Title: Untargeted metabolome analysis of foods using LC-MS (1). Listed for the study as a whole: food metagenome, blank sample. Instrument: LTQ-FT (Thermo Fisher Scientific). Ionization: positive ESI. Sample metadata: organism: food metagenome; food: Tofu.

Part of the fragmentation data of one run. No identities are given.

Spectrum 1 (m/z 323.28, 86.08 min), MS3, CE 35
#m/z	intensité
100.883	5
107.020	12
118.756	9
129.013	12
133.142	10
141.157	11
144.998	6
149.186	6
150.955	7
167.065	10
168.888	9
176.882	5
183.046	45
197.195	27
225.282	6
237.306	9
245.142	26
247.260	15
249.019	9
251.359	8
275.347	11
277.384	6
287.030	50
295.082	23
303.361	13
305.272	100

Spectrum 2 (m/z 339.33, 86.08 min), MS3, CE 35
#m/z	intensité
107.133	17
109.270	6
110.860	17
121.079	15
123.085	15
135.028	96
137.238	11
149.166	32
151.004	4
152.812	6
163.327	17
166.937	17
177.002	12
179.342	10
181.160	11
247.177	40
265.389	100

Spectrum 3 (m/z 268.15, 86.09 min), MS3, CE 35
#m/z	intensité
212.046	100
252.107	6

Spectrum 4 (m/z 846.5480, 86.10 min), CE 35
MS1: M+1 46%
#m/z	intensité
688.497	72
706.540	5
728.549	42
746.442	9
792.504	17
810.505	62
827.947	21
828.561	100

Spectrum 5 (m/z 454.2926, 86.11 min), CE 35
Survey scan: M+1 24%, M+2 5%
#m/z	intensité
273.177	5
313.271	30
436.171	100

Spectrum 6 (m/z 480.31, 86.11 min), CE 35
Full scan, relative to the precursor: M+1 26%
#m/z	intensité
308.368	12
375.245	12
419.398	7
462.247	100
463.267	16

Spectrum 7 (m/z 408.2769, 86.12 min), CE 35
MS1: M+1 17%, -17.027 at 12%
#m/z	intensité
145.000	6
199.140	20
211.028	10
241.139	5
277.015	5
286.993	8
292.253	19
296.210	14
315.369	4
323.245	69
326.259	4
336.363	4
341.283	83
355.408	13
362.903	4
367.209	8
372.908	22
386.170	19
390.202	100
391.176	49

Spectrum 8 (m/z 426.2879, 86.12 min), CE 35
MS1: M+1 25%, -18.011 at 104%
#m/z	intensité
136.944	13
149.165	8
185.103	9
206.976	13
245.080	9
247.095	8
263.119	4
312.051	8
314.311	7
321.279	10
324.242	8
324.954	9
332.227	47
337.242	12
362.986	6
377.175	10
385.289	17
390.126	10
407.953	100
409.279	29
410.267	13
416.311	17

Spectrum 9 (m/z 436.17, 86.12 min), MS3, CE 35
#m/z	intensité
125.716	23
240.063	19
253.168	20
282.619	15
308.325	20
313.408	22
392.021	16
393.346	100
401.417	16
417.306	16
418.189	36

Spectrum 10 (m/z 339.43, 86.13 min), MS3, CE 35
#m/z	intensité
99.161	5
102.953	6
107.060	13
109.113	23
111.039	24
121.026	10
125.054	7
135.127	19
136.952	8
138.299	7
147.188	12
149.153	30
155.077	6
163.368	10
165.089	20
167.033	9
177.139	30
178.586	4
191.165	22
195.011	5
245.071	5
247.166	60
265.283	100

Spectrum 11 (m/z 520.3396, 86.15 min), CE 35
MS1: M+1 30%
#m/z	intensité
183.957	74
502.424	100

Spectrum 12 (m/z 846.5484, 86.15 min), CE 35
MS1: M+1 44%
#m/z	intensité
688.471	75
728.492	45
745.576	4
746.635	6
792.625	14
810.565	81
828.402	100
